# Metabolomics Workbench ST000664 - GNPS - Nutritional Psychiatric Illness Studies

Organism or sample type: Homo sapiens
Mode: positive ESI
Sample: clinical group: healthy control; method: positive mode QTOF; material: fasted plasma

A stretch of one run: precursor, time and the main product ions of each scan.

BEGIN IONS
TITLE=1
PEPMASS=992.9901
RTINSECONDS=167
581.235 10
581.253 7
637.305 100
654.318 10
654.339 7
659.290 5
695.358 79
END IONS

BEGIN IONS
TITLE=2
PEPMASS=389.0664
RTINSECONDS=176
116.969 27
134.979 5
195.036 100
371.051 17
389.067 9
END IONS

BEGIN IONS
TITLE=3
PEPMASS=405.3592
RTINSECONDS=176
59.063 69
133.086 42
169.131 53
195.040 13
319.276 65
345.289 67
405.355 100
END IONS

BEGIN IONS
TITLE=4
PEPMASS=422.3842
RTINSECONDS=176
89.061 11
133.087 8
151.097 16
301.276 7
319.285 100
321.211 6
405.355 31
END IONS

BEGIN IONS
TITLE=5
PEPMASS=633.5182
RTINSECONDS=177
59.062 37
353.196 18
433.142 13
511.300 2
633.517 100
END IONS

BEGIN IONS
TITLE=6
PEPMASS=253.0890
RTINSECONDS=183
59.062 46
116.968 67
134.980 5
195.036 100
253.087 15
END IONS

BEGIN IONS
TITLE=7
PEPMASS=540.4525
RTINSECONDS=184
89.060 4
133.085 7
177.114 5
181.124 4
195.036 4
237.184 6
251.200 28
327.201 30
459.427 5
469.411 17
487.410 18
505.422 63
523.426 37
540.446 100
END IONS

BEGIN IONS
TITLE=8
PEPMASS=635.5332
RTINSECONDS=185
59.062 22
60.065 1
337.196 1
353.204 6
355.214 32
373.221 5
515.327 2
555.465 7
571.471 9
599.438 2
618.473 3
635.536 100
END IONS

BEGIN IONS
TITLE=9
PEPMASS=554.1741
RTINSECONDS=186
207.033 9
223.064 25
266.999 19
281.050 21
297.083 5
355.071 70
371.101 100
519.138 6
537.150 7
554.176 20
END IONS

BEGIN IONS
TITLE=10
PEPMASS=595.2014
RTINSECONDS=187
59.063 38
279.232 6
401.193 4
405.373 4
406.378 4
514.471 4
524.443 5
541.456 6
542.470 16
559.475 12
560.476 75
577.484 10
578.484 37
595.199 100
END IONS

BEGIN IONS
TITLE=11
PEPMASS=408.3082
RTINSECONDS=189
81.020 10
149.023 12
192.134 8
195.125 11
206.154 10
221.174 68
222.178 11
250.177 100
266.169 34
362.308 14
391.331 19
406.288 11
406.305 11
408.307 88
END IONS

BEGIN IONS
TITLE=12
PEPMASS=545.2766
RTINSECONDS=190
165.031 5
183.044 18
229.004 38
240.087 8
361.087 5
379.099 17
435.169 100
527.467 9
545.280 41
END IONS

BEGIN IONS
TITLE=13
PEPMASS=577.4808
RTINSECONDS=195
232.983 19
293.001 5
405.371 8
463.374 4
517.255 100
523.453 5
535.262 5
541.458 8
559.470 46
577.480 57
END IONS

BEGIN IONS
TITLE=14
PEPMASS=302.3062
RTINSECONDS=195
59.063 8
67.060 6
77.040 6
93.072 3
95.088 8
113.055 7
147.117 10
163.070 6
267.193 17
284.175 6
285.270 6
285.286 4
302.309 100
END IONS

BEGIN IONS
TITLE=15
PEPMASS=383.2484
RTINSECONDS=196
323.225 100
341.235 20
383.252 19
END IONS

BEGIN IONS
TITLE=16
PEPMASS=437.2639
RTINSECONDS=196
59.063 53
151.099 8
195.031 8
201.042 3
256.969 12
278.919 4
338.197 27
356.203 7
377.060 5
377.184 4
396.256 15
402.324 5
420.344 6
437.269 100
END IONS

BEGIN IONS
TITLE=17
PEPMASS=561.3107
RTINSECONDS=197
217.017 100
367.281 10
501.275 5
561.308 26
END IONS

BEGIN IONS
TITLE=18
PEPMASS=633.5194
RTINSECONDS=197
59.064 14
195.034 2
217.013 1
253.083 1
289.153 5
353.215 2
439.315 14
532.232 3
615.420 2
616.185 3
633.515 100
END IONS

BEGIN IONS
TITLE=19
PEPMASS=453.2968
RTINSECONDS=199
165.040 6
217.016 6
259.065 17
327.291 100
368.290 4
435.280 19
435.294 13
END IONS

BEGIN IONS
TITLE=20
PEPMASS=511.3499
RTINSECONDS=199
59.063 29
184.070 1
184.089 1
347.219 2
511.350 100
END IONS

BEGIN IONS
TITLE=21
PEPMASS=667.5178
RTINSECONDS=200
309.210 17
323.225 68
341.234 15
383.249 11
607.494 63
625.502 5
667.516 100
END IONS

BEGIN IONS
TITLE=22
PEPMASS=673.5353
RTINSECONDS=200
329.242 100
367.284 15
389.262 7
613.504 6
673.531 58
END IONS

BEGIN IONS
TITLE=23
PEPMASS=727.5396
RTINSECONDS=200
309.209 14
323.226 18
341.240 5
383.246 9
443.266 22
607.492 25
667.515 100
727.535 12
END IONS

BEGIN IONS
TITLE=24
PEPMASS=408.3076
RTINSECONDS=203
81.020 15
149.024 9
164.105 7
178.120 10
192.136 6
206.151 10
220.167 10
221.175 80
248.163 6
250.178 100
266.173 29
294.167 6
362.303 25
408.308 57
END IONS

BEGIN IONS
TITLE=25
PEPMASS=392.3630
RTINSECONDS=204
59.063 100
113.054 5
149.024 25
150.027 16
167.033 4
168.031 4
197.038 7
234.206 14
331.960 4
351.312 13
392.366 53
END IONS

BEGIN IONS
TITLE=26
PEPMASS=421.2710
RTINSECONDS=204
112.999 16
169.025 100
184.073 5
198.953 5
257.002 42
323.992 7
326.043 7
338.969 7
380.239 11
421.274 69
END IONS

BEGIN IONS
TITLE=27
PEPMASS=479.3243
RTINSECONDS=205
59.063 50
140.069 6
150.092 8
164.070 10
165.072 6
195.030 5
195.043 8
314.985 9
323.229 6
415.379 23
443.367 33
461.384 62
461.412 14
479.321 100
END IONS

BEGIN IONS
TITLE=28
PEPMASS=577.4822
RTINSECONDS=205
399.322 4
405.371 14
419.391 13
435.357 8
448.002 4
449.348 10
461.358 5
478.388 37
517.248 23
523.456 13
541.443 4
541.463 5
559.477 59
577.480 100
END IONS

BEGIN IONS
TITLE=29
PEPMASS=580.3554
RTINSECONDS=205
116.966 9
195.036 100
562.476 10
580.353 17
END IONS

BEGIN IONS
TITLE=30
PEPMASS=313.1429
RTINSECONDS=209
91.056 91
121.034 8
149.024 100
205.085 24
239.070 7
END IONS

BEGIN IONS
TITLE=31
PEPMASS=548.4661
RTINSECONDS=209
167.104 4
251.199 28
279.235 26
513.414 6
531.439 100
548.465 65
END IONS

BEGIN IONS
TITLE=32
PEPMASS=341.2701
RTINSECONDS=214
57.072 8
59.062 10
71.087 10
99.009 100
117.018 94
152.064 11
165.070 7
171.055 8
229.040 10
229.143 30
247.049 8
259.060 5
341.269 40
END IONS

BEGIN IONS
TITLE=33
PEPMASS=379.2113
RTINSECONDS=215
119.067 9
149.025 66
214.954 100
217.015 9
249.071 10
256.968 10
256.998 11
258.963 15
258.974 9
318.975 13
319.014 9
336.984 9
361.362 17
361.386 9
END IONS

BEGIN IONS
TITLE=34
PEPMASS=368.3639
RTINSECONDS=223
59.063 100
368.363 32
END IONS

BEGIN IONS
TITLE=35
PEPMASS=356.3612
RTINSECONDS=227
59.063 100
161.098 14
249.186 13
253.143 7
298.311 5
339.316 6
339.341 7
END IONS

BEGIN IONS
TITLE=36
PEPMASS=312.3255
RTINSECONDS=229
57.072 3
60.086 2
118.087 16
148.893 2
195.037 3
221.117 4
227.183 3
256.262 21
277.191 4
295.152 2
295.189 10
295.210 4
295.242 2
312.327 100
END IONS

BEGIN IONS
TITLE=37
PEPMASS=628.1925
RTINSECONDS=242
207.033 6
223.064 25
266.999 19
281.051 17
297.082 8
341.020 17
355.070 93
371.101 100
429.089 16
445.119 28
593.158 6
611.168 5
628.193 59
END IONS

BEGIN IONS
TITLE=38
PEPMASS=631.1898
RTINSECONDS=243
223.063 14
225.062 11
283.050 10
355.068 17
356.069 32
357.067 37
358.067 34
371.099 18
372.098 34
373.100 49
374.098 46
448.127 10
571.401 15
631.193 100
END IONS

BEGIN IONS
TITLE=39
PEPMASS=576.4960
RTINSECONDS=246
279.232 77
447.349 5
523.450 6
541.460 14
559.472 100
576.495 71
END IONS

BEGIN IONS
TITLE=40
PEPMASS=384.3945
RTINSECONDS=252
59.064 100
81.073 32
109.101 11
190.163 14
325.310 43
END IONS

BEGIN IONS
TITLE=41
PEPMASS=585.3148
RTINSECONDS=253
116.969 7
195.036 100
585.310 18
END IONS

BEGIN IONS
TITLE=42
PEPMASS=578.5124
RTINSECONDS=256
449.363 4
525.463 7
543.474 20
561.485 100
578.509 42
END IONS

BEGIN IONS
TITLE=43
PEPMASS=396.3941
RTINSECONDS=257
57.075 5
59.063 49
71.088 5
101.060 11
113.132 9
149.023 100
249.077 11
261.149 15
336.327 4
361.340 5
379.211 39
379.323 4
396.393 33
END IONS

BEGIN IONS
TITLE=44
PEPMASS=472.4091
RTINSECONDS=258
59.062 47
103.076 4
171.111 3
245.885 4
351.239 4
351.263 5
352.261 49
409.397 8
412.276 21
413.265 23
454.353 4
455.262 5
455.351 12
472.410 100
END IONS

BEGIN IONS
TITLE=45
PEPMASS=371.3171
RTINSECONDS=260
59.063 78
101.061 8
111.043 10
116.966 43
129.055 28
147.064 10
195.035 100
232.986 10
268.261 16
268.947 15
293.001 9
310.996 15
329.010 28
371.319 28
END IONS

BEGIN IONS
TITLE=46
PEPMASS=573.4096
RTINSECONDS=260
59.063 16
116.965 1
195.034 10
237.071 2
295.225 5
379.319 2
411.040 2
425.232 4
425.338 2
555.439 3
556.414 3
556.436 2
571.631 2
573.409 100
END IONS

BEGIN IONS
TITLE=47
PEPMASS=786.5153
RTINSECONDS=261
59.062 8
184.074 10
724.355 1
726.394 1
786.513 100
END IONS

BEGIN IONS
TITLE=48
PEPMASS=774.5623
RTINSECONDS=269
184.073 25
756.550 68
774.560 100
END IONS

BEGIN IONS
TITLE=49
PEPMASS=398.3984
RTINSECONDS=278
59.063 49
60.066 12
71.087 5
83.085 4
303.308 6
304.305 10
321.318 19
322.314 4
338.341 100
339.344 46
357.319 5
398.393 10
END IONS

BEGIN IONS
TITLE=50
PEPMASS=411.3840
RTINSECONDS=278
74.063 6
109.102 25
217.018 100
303.308 6
321.316 11
338.341 74
393.367 10
411.383 34
END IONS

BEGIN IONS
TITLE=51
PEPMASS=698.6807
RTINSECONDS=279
360.323 100
361.327 99
END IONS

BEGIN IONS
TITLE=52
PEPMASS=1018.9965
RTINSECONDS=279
344.349 100
681.682 72
END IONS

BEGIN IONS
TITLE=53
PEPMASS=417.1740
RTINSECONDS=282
57.072 17
147.020 15
147.117 58
159.080 12
213.163 9
215.142 36
223.052 49
229.002 50
243.174 9
271.206 40
279.113 70
305.034 38
335.177 94
361.096 100
END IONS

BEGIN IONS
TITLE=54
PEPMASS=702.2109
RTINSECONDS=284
223.063 13
266.997 10
281.052 18
297.083 13
315.096 5
341.017 31
355.070 68
359.031 5
371.100 59
429.089 44
445.122 43
643.298 6
667.177 13
702.212 100
END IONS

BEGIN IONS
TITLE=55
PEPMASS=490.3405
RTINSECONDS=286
249.066 8
305.130 18
361.191 66
417.160 7
417.252 50
473.317 100
490.343 11
END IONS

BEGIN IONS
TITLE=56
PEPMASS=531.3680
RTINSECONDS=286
59.063 16
496.412 4
531.372 100
END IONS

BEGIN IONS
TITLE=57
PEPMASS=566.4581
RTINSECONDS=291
104.109 6
184.074 3
223.053 8
224.054 4
279.116 5
280.113 5
335.170 2
336.176 4
453.120 4
454.127 13
509.186 7
510.186 44
564.415 2
566.451 100
END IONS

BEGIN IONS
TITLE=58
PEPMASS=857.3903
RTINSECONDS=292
195.036 21
237.082 100
857.386 46
END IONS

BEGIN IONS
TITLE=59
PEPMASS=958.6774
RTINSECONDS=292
338.340 7
509.182 7
565.246 10
621.309 100
END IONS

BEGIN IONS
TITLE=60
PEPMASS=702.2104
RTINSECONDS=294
184.074 11
223.064 15
266.999 9
281.052 18
297.083 11
341.017 32
355.070 65
371.101 62
429.089 43
445.120 40
643.291 82
644.293 34
667.179 11
702.212 100
END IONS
